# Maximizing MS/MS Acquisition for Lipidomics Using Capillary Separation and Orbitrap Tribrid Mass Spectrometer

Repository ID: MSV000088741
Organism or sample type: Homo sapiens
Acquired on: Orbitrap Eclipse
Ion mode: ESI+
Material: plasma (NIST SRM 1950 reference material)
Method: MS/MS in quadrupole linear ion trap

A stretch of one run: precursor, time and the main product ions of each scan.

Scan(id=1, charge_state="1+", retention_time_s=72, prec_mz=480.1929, x=[298.9840,373.0770,239.1260,240.9981,297.0701,151.0260,227.0640,226.0540,223.0490,225.0311,435.9331,149.0820,356.7791,445.3651,323.1841,359.1970,300.8981,357.2530,222.2701,167.0301,223.9910,461.8251,384.1740,446.3610,371.2920,193.0261,135.0230,301.9491,240.1130,294.9430,169.8470,448.0340,345.0921,227.8661,219.1430,168.9690], int=[100,88,61,56,51,39,38,37,32,30,29,29,28,27,25,25,24,24,22,19,19,18,18,17,17,16,16,16,15,15,14,14,12,12,12,12])

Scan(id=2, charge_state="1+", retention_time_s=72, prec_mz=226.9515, x=[54.9771,83.0431,73.0270,209.0780,121.1331,123.0440,81.0830], int=[100,51,19,6,3,2,2])

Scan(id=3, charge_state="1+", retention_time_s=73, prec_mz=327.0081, x=[239.0620,221.0760,99.0240,225.1180,233.9480,224.7600,233.0500,153.9421,91.0130,72.9610,230.0780,175.0800,56.9750,250.8360,142.9970,172.2220,252.0561,120.9471,215.1320,265.7330,110.9220,129.0260,229.0220,97.1240,299.8570,227.0240,286.2390,95.9701,83.0860,297.8381,255.9600,76.8711,66.8940,124.9490,221.8080,243.9130], int=[100,75,47,29,16,15,13,13,12,9,7,6,6,5,5,5,5,4,4,4,3,3,3,3,3,3,3,3,3,3,2,2,2,2,2,2])

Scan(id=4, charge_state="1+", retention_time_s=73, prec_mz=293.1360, x=[101.0191,58.9010,275.1290,56.9440,122.9961,149.0870,80.9740,237.1090,233.1030,54.9330,179.0861,181.0710,95.0990,84.9960,135.0261,143.1040,147.0631,152.8661,132.9101,96.9230,139.1350,130.9880,159.1101,201.2041,175.1741,222.1681,178.0781,224.9950,83.0201,211.0621,87.0280,202.0330,166.0030,106.9660,163.1561,199.0070], int=[100,19,17,14,12,12,9,9,6,6,5,5,5,5,5,5,4,4,4,4,3,3,3,3,3,3,3,3,3,3,3,3,3,3,3,3])

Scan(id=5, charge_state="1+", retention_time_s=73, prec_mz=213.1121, x=[95.0530,140.9660,56.9230,158.0320,186.1351,69.0230,87.9820,140.0420,70.0980,76.9240,104.9361,97.0480,96.0631,54.9040,85.9590,199.0701,196.0730,125.9681,127.0491,45.9200,121.0630,128.9850,80.9870,127.8700,109.0830,84.0380,100.0260,142.1831,172.1050,134.9620,173.0151,160.0781,113.8690,67.9240,138.9280,167.9910], int=[100,62,43,41,36,28,28,27,22,21,18,16,16,14,12,11,9,9,8,8,8,8,7,7,7,7,7,7,7,7,6,6,6,6,5,5])

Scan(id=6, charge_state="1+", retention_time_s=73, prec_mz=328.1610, x=[98.9110,174.8831,268.9220,240.0800,222.0131,187.1630,176.9641,239.2190,163.0220,128.9730,57.0300,156.8531,111.0530,225.8840,220.9880,311.1310,229.8940,149.0790,97.1000,224.7721,255.0541], int=[100,10,9,9,7,6,6,4,4,3,3,3,3,3,3,3,2,2,2,2,2])

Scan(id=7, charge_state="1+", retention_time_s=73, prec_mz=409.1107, x=[272.1000,230.0301,228.9670,271.1901,270.7510,101.0431,364.0630,264.8380,339.1250,303.9260,215.0840,207.0500,201.1200,349.8310,212.2080,150.0320,393.1651,352.9990,173.8990,83.0861,349.0301,321.3000,59.0010,238.1021,191.1541,283.1490,90.9090,69.0971,102.0941,140.9990,297.1480,137.1290,183.0880,234.1350,213.9780,365.9550], int=[100,65,60,35,15,11,10,9,7,7,6,6,6,6,6,6,5,5,5,5,4,4,4,4,4,4,4,4,4,4,3,3,3,3,3,3])

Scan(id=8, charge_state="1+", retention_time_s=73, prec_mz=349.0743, x=[147.0600,228.9790,56.9940,148.9850,271.1900,81.0351,203.0150,305.0791,121.0590,237.1520,110.9460,191.1060,292.7610,213.1891,58.9630,326.3180,172.8800,135.1270,239.0540,144.9291,230.7660,115.0560,181.0800,132.9160,289.2190,182.1461,294.9710,150.9390,261.2350,247.2341,321.0871,227.0960,303.2171,68.9620,312.8240,64.9280], int=[100,88,26,16,9,9,7,7,6,6,6,5,5,5,5,5,5,5,5,5,5,5,4,4,4,4,4,4,4,3,3,3,3,3,3,3])

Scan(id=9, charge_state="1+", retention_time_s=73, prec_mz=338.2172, x=[101.0880,320.1600,87.0890,256.2980,266.2180,95.0720,309.9000,203.8831,195.1020,212.2251,275.9470,69.0251,154.9551,109.1451,131.0660,205.0540,123.1341,308.9880,70.0000,261.1390,277.9870,56.9540,175.9320,243.8110,164.9440,175.0640,170.9560,302.2080,87.9550,84.9440,279.3130,176.9990,261.9500,268.0531,228.1170,248.7300], int=[100,22,22,14,12,11,11,11,10,10,9,9,8,8,8,8,8,7,7,7,6,6,6,6,6,5,5,5,5,5,5,5,5,5,5,5])

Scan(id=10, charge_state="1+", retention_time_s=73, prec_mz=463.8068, x=[361.0170,431.1941,407.8750,73.0040,91.0121,358.9670,343.0160,430.8270,425.7420,359.8330,360.3160,300.2320,389.8381,426.1580,167.0660,429.2440,149.8310,341.0150,168.9790,223.0441,344.1571,407.0880,224.2000,221.2550,362.8440,309.7780,436.6570,327.9720,111.1041,396.1490,224.9610,318.9991,413.7350,192.2281,185.9111,269.8340], int=[100,40,30,24,21,20,18,16,15,14,13,10,9,9,9,8,8,8,5,5,4,4,4,4,4,3,3,3,3,3,3,3,3,3,3,3])

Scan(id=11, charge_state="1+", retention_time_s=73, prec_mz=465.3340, x=[361.9930,432.1680,359.9371,343.9391,361.3800,361.0320,90.9930,150.9980,149.0600,429.2090,341.9020,361.6801,73.0560,180.0011,425.6660,91.9420,222.9920,269.2790,421.2460,335.3070,405.4670,151.9350,439.1920,408.8990,349.2080,226.0251,342.9800,327.0840,287.3380,373.2530,394.1580,375.3980,226.8641,360.2950,380.2200,426.8770], int=[100,76,36,28,28,23,17,16,14,14,12,12,10,10,10,9,9,9,8,8,8,7,7,7,7,7,7,6,6,6,6,6,6,6,5,5])

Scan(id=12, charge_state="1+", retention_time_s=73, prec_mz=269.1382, x=[99.0650,99.9990,54.9300,57.0160,158.1881,70.9841,55.9100,83.0740,82.1040,109.0221,223.8830,134.1281,141.9791,102.9970,119.1290,81.0740,97.0970,228.9860,226.1390,144.1320], int=[100,75,34,23,15,12,8,4,4,4,3,3,3,3,2,2,2,2,2,2])

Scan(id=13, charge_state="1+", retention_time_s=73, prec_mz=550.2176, x=[239.0280,241.0730,225.0130,220.9970,240.1040,222.0890,223.0020,225.8820,371.9920,166.9770,294.8280,149.0000,228.1651,300.0120,298.2210,299.1371,356.1720,297.0561,241.9710,371.0490,223.9571,226.9600,91.0570,300.9180,149.9720,314.0530,316.0031,169.0271,356.7310,370.0431,297.8650,295.9230,285.8851,211.1551,282.9160,296.2330], int=[100,79,73,67,67,57,56,39,34,32,32,30,27,25,25,25,21,21,20,20,19,19,18,17,16,15,14,14,14,14,13,12,11,11,10,10])

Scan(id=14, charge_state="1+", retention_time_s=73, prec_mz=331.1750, x=[99.0021,108.0491,271.0590,228.8841,72.9300,176.9501,116.9840,229.2490,203.0580,313.3290,90.9860,189.1521,239.1821,161.0120,57.0210,71.0560,148.9291,240.8930,174.9460,242.7691,237.8600,201.0711,193.0321,121.1310,259.0040,171.1590,185.1111,100.9820,145.1031,288.9041,277.0440], int=[100,23,18,15,10,9,9,8,5,4,4,4,4,4,4,3,3,3,3,3,3,3,3,3,3,3,2,2,2,2,2])

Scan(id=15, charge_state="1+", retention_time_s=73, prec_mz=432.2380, x=[119.0020,361.9160,432.2420,135.1101,91.0390,414.1051,360.4360,99.0030,73.0020,344.9590,346.0001,386.2220,281.0001,128.8870,89.0700,359.8951,147.0141,74.0400,363.7110,68.8981,331.2110,158.1050,426.2401,319.0530,343.0490,209.1150,390.0030,360.8460,344.2010,274.9520,212.2470,84.9930,152.8080,187.1481,263.2680,335.3130], int=[100,33,24,18,16,15,11,10,8,8,8,7,7,7,7,7,6,5,5,5,4,4,4,4,4,4,4,4,4,3,3,3,3,3,3,3])

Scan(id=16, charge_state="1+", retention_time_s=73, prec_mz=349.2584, x=[147.0050,229.0220,56.9100,148.8930,119.0680,98.9950,71.1050,95.0160,121.1470,111.1320,288.9630,229.9500,115.0710,331.2570,260.9820,307.8521,249.0240,265.1880,73.0060,177.0370,231.0230,85.0150,139.1180,165.1420,271.2101,285.0650,317.8740,257.1960,207.0520,172.1631,89.1061,113.0410,164.0291,197.0070,338.4090,108.8590], int=[100,58,31,16,13,9,8,7,7,7,7,6,6,6,5,5,5,5,4,4,4,4,4,4,4,4,4,4,3,3,3,3,3,3,3,3])

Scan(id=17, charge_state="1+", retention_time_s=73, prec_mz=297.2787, x=[227.0070,225.0650,91.1121,73.0070,282.9100,81.0470,57.0010,229.0310,226.1580,93.1041,97.0600,225.8260,109.0920,281.2631,85.1220,71.0990,280.8270,279.1040,95.0300,125.0370,78.9870,142.1040,83.1081,265.0210,74.0640,111.0890,209.0241,236.8430,148.8821,171.1230,121.1300,92.0850,151.0700,266.8871,243.0830,86.9680], int=[100,41,26,24,14,14,14,11,9,9,8,7,6,6,6,6,5,5,4,3,3,3,3,3,3,3,3,3,2,2,2,2,2,2,2,2])

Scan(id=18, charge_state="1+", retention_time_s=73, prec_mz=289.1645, x=[99.0020,229.0101,271.2060,54.9830,161.0230,57.0010,242.9481,163.0841,95.0820,137.1651,85.0690,189.1150,219.1871,121.0200,90.9990,125.0001,80.9540,230.8781,65.0090,201.1740,97.0370,109.1060,233.0520,107.0071,190.9270,172.9931,187.1151,224.9241,123.0590,191.2290,246.9070,70.1020,73.0700,44.9061,149.0830,202.1621], int=[100,75,49,48,40,39,38,35,33,30,30,29,28,27,26,26,24,24,21,20,20,19,18,17,15,15,15,14,14,14,13,13,13,12,12,11])

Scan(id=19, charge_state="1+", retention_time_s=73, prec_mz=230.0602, x=[100.0770,101.0920,108.9810,68.9340,211.9191,202.1741,70.0220,148.0210,115.1060,107.9060,142.1370,201.8040,113.0011,56.8890,55.0311,122.0620,94.8900,136.9741,113.8390,151.1540,88.1050,97.0841,148.9351,88.8981,184.1520,193.9110,156.0471,80.9610,121.0270,194.9990,73.0240,172.8930,130.9370,183.8390,152.0390,185.9720], int=[100,76,36,34,29,26,23,23,21,20,20,18,17,16,15,15,14,13,13,12,12,11,11,10,10,10,10,9,9,9,8,8,7,7,7,7])

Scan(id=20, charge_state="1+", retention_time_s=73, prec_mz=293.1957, x=[101.1350,171.1241,157.0611,238.0760,86.9590,101.9221,276.2461,203.0840,221.1980,234.0491,271.1410,249.2151,145.8861,277.0850,188.0490,174.0560,266.2420,164.8760,265.9230,124.0131,200.0050,224.2321,59.9200,136.9270,98.9900,150.8390,198.7910,175.8370,258.1340,178.9580,149.9440,139.8200,259.1090,192.0680,128.0361,55.0030], int=[100,95,75,71,68,54,49,46,43,28,24,24,21,18,18,17,15,15,14,14,14,13,13,13,13,12,12,12,12,12,12,11,11,10,10,9])

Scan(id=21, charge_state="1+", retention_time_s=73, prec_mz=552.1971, x=[239.0590,241.0500,221.0760,225.0421,240.0811,297.1120,299.1470,300.9991,227.0161,222.9671,149.0460,295.1081,221.9840,370.9660,369.1660,300.0070,226.1090,354.9860,166.9860,370.2080,371.3101,296.0100,91.0470,150.9660,168.9590,281.1690,282.8510,315.0870,357.0770,73.0820,150.1340,229.0220,356.1360,314.1230,431.0840,313.0390], int=[100,73,66,54,39,37,35,35,34,31,29,28,26,24,20,19,19,16,15,14,14,14,13,10,9,8,7,7,7,7,6,5,5,4,4,4])

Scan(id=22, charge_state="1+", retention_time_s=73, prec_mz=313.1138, x=[90.9921,225.1350,92.0210,54.9100,149.0121,150.0090,81.0090,99.0910,226.0740,153.1390,56.9551,79.0301,99.9321], int=[100,71,58,49,39,32,29,10,6,5,3,3,2])

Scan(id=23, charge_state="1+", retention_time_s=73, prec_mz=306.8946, x=[121.0161,213.0230,90.9301,163.1220,261.1331,58.9630,133.1070,98.9471,159.1270,289.3320,149.0691,219.1130,246.9420,204.8751,171.0081,117.1200,191.0301,159.9661,64.9511,229.0601,239.1031,135.0571,119.0780,89.0080,193.0761,221.0141,145.0730,200.1750,275.0150,210.7830,214.8371,127.1380,224.9561,270.9850,177.0331], int=[100,51,13,12,12,11,9,7,7,7,6,5,5,5,5,4,4,4,4,4,4,3,3,3,3,3,3,3,3,3,3,3,3,2,2])

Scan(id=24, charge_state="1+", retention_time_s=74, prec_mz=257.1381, x=[108.0141,56.9880,136.0280,142.0691,183.1140,141.1420,211.0160,71.0550,95.0260,122.1441,54.9520,81.0010,91.0951,159.0471,238.9150,68.9540,173.1120,214.9770,110.9801,199.0810,105.0620,93.1160,149.0470,121.0891,87.9971,103.0890,154.9630,212.0740,142.8411,122.8350,66.9730,83.0890,229.1820,221.7621,147.0551,192.8041], int=[100,46,37,27,24,23,19,17,17,16,15,14,14,13,12,12,11,10,10,10,9,9,9,9,9,9,9,8,7,7,7,7,7,6,6,6])

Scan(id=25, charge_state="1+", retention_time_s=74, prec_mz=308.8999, x=[58.9320,123.0500,57.0050,117.0320,291.0760,163.1510,178.9851,109.0070,172.9791,193.0500,121.0061,135.0900,112.9060,273.0951,249.0980,101.0180,69.0020,264.9970,94.9571,245.1331,290.6810,159.1731,175.1810,227.1400], int=[100,20,12,12,6,5,5,5,5,4,4,4,4,3,3,3,3,3,2,2,2,2,2,2])

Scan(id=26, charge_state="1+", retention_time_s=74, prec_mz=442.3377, x=[99.0410,353.1520,334.9680,405.7730,382.1000,117.1140,284.9880,56.9930,287.1740,352.7900,241.8780,307.2740,101.0040,298.9731,282.1031,184.1190,424.0171,102.0810,332.3450,349.1550,188.8411,301.1900,284.0320,164.0961,270.8990,244.7360,300.8340,229.2551,285.3060,424.7280,119.0810,159.1930,397.7800,380.1801,107.9240,120.8931], int=[100,42,19,13,13,11,10,9,8,8,7,7,7,7,7,7,7,7,7,6,6,6,6,6,6,6,5,5,5,5,5,5,5,5,5,5])

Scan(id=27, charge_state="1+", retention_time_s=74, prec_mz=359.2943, x=[99.0240,100.0000,270.1650,72.9680,91.0760,238.1091,324.9501,341.1081,80.9640,56.9360,225.1460,223.9950,155.9380,153.0261,175.1930,137.0591,169.2140,133.1701,231.2730,108.1171,97.0200,226.0281,83.0730,294.8620,273.2930,151.0421,343.0951], int=[100,45,22,14,10,7,6,5,5,5,5,3,3,2,2,2,2,2,2,2,2,2,2,2,2,2,2])

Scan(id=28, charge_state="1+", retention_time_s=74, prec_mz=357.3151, x=[73.0860,91.0340,287.1230,286.7430,92.1151,283.1720,270.8061,285.1931,313.0621,286.2480,322.0721,137.1390,114.9930,226.9771,213.2130,251.2400,105.0241,98.8530,74.8780,110.9511,269.1741,339.0970,310.9940,329.2180,297.2750,81.0680,95.1010,159.0501,70.9071,269.7210,196.9920,203.2330,168.9731,232.9980,242.1060,284.7120], int=[100,89,73,41,30,25,23,18,16,15,14,13,13,13,12,11,11,10,10,10,9,9,9,9,8,8,8,7,7,7,6,6,6,6,5,5])

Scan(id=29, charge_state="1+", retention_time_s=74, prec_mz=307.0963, x=[101.0200,59.0181,120.9140,57.0590,213.9861,114.9861,121.8590,197.1410,90.9170,137.0621,230.9860,290.2541,162.9360,73.0530,87.0180,287.8320,85.0560,262.2490,129.1341,185.0150,101.8861,215.9950,251.0101,272.0851,99.0851,194.9410,245.2420,161.1881,263.9970,203.0471,166.9800,69.9641,209.0620,255.0380,54.9100,113.9430], int=[100,37,33,28,27,21,21,21,19,19,18,18,17,16,13,12,11,11,11,11,11,10,10,9,9,9,9,9,8,8,8,7,7,7,7,7])

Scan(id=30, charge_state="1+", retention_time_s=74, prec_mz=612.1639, x=[357.1010,355.0800,356.0681,298.9960,238.9911,73.0471,223.0351,285.1080,287.0690,221.0410,301.1561,415.0861,300.7291,416.9230,268.9900,420.6931,241.0940,531.9710,403.1341,358.0570,454.7230,543.6891,480.3140,172.8130,90.9480,394.3071,360.1230,506.9400,280.8720,312.0351,448.1681,297.1120,285.9630,205.1320,475.8340,373.0010], int=[100,71,40,25,17,17,13,12,11,9,9,8,7,6,6,6,5,5,5,5,5,4,4,4,4,4,4,4,4,4,3,3,3,3,3,3])

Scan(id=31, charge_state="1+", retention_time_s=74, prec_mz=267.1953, x=[99.0471,54.9600,81.0060,56.9820], int=[100,30,5,4])

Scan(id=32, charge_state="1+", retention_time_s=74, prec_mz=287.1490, x=[99.0670,69.0370,111.1360,161.9950,54.9341,269.1900,161.0040,123.0280,124.9611,81.0980,175.0010,162.9851,217.9961,120.9150,215.1010,64.9720,158.9841,72.9461,56.9250,62.9651,227.1921,148.9650,171.0590,113.0140,212.9670,241.0230,96.9601,109.1180,217.0680,183.1011,187.0461,244.9811,84.9340,113.9810,58.0001,270.7910], int=[100,39,33,33,23,22,18,16,15,15,14,14,12,12,12,11,11,10,10,10,9,9,9,9,8,8,8,7,7,7,7,6,6,6,6,6])

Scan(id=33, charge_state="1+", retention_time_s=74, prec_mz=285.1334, x=[268.9510,99.0340,159.9091,142.9220,143.9731,142.0521,88.0660,56.9640,62.9361,216.0241,160.9960,54.9540,125.0520,123.1290,270.8600,80.9951,243.8190,213.0190,243.1590,68.9330,85.0240,225.1911,171.9641,96.9710,229.1020,83.1110,71.0371,213.9800,111.1151,90.0550,267.0220,223.0010,116.9731,192.9880,144.9100,257.1211], int=[100,99,96,93,91,73,69,61,42,33,31,28,28,23,23,20,19,17,16,16,15,15,14,13,12,12,12,11,11,11,10,10,10,10,10,10])

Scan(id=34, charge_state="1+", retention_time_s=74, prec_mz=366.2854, x=[56.9810,101.0301,58.9500,225.0520,114.9671,99.0941,320.3480,206.2060,149.1311,81.0040,263.8210,96.9040,157.1910,137.9000,348.6770,253.0941,185.0040,276.1810,351.2211,348.3750,146.9581,198.0810,123.1090,260.2510,230.2610,162.9540,69.9790,348.0160,305.0941,304.2450,171.8950,124.1220,231.2590,107.0800,223.0710,164.1620], int=[100,78,59,37,27,20,20,18,17,16,16,16,16,15,15,13,13,12,11,11,11,11,10,10,10,10,10,10,9,9,9,8,8,8,8,7])

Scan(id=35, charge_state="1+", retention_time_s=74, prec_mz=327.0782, x=[239.0240,221.0531,98.8901,225.1080,238.2760,73.0180,224.7940,153.0641,154.1070,227.0270,251.8880,230.2070,175.0671,57.0081,95.0250,149.1680,251.0471,210.8220,135.0531,114.8970,136.9431], int=[100,51,25,14,6,5,5,4,4,4,4,4,4,4,3,2,2,2,2,2,2])

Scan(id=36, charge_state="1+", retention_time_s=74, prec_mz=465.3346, x=[363.1391,360.8310,179.0780,393.0331,361.1890,449.0380,337.0700,266.9631,310.9871,223.2570,361.8560,223.9660,345.2341,148.8820,184.1730,407.7970,432.9210,449.8931,379.0710,180.0510,279.3080,159.1601,342.7040,430.9480,410.0400,449.5130,433.2420,381.4060,64.8991,92.1280,233.2700,303.2301,387.9210,362.4280,227.2010,87.0160], int=[100,81,53,43,38,37,32,30,27,27,25,24,24,18,16,16,16,15,15,15,15,14,14,14,13,13,13,13,13,12,12,11,11,10,10,10])

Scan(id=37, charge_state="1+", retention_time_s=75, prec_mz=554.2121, x=[223.0380,355.0651,226.9270,239.0960,299.0490,225.1690,240.9671,301.0390,371.0851,372.0881,167.0191,373.0210,357.1660,297.1170,242.9610,354.0740,241.2840,373.3790,298.0810,385.2010,303.2050,302.0610,299.9410,407.8320,377.2640,284.7980,310.3210,413.1090,312.7550,220.9831,228.9210,536.3580,343.2180,414.9300,308.2000,336.2830], int=[100,95,53,38,38,36,35,29,29,26,23,22,22,21,20,17,15,15,15,14,13,12,12,12,12,10,10,10,9,9,9,8,8,8,8,8])

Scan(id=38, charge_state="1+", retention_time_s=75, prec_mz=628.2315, x=[241.1020,223.1151,354.9660,225.1080,297.1620,226.9341,239.1380,371.3201,149.0410,226.0380,301.0450,299.2310,359.0251,302.1390,222.0570,224.0970,239.7371,242.1180,72.9940,361.2831,85.9761,220.8500,151.0440,296.0700,356.9691,167.0300,372.8980,356.1430,355.4011,302.7840,276.0321,411.8720,610.0820,426.2690,299.9070,284.9520], int=[100,85,83,70,46,45,42,40,38,37,36,35,31,29,28,26,25,21,21,20,19,18,17,16,15,15,14,13,13,12,12,11,11,11,11,11])

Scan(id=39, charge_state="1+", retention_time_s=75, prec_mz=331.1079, x=[98.9940,228.9160,271.0551,108.0651,215.0870,100.9790,72.9570,116.9651,109.1270,176.9641,95.1150,174.9830,54.9380,253.1540,258.9171,165.2061,245.0750,238.2180,231.0761,203.0431,148.8881,313.2101,160.9980,268.2870,133.0380,150.0681,86.0561,237.9140], int=[100,44,31,25,10,5,5,5,4,4,3,3,3,3,3,3,3,3,3,3,3,3,2,2,2,2,2,2])

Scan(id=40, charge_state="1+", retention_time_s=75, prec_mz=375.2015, x=[99.0730,73.0260,357.0171,287.2170,289.0791,83.0180,286.8410,90.9701,56.9811,173.8711,321.1370,357.3661,347.2700,264.2250,227.1300,97.1071,316.2180,86.9960,197.0131,358.9200,254.0590,322.0861,351.9180,176.1040,270.8911,243.9371,282.1370,175.0951,301.9090,256.9760,172.9920,108.0491,188.9950,239.0510,286.2180,91.9880], int=[100,44,32,31,31,27,26,25,24,24,24,21,20,20,19,19,18,17,16,15,15,15,14,14,13,13,13,13,12,12,11,11,11,11,10,10])
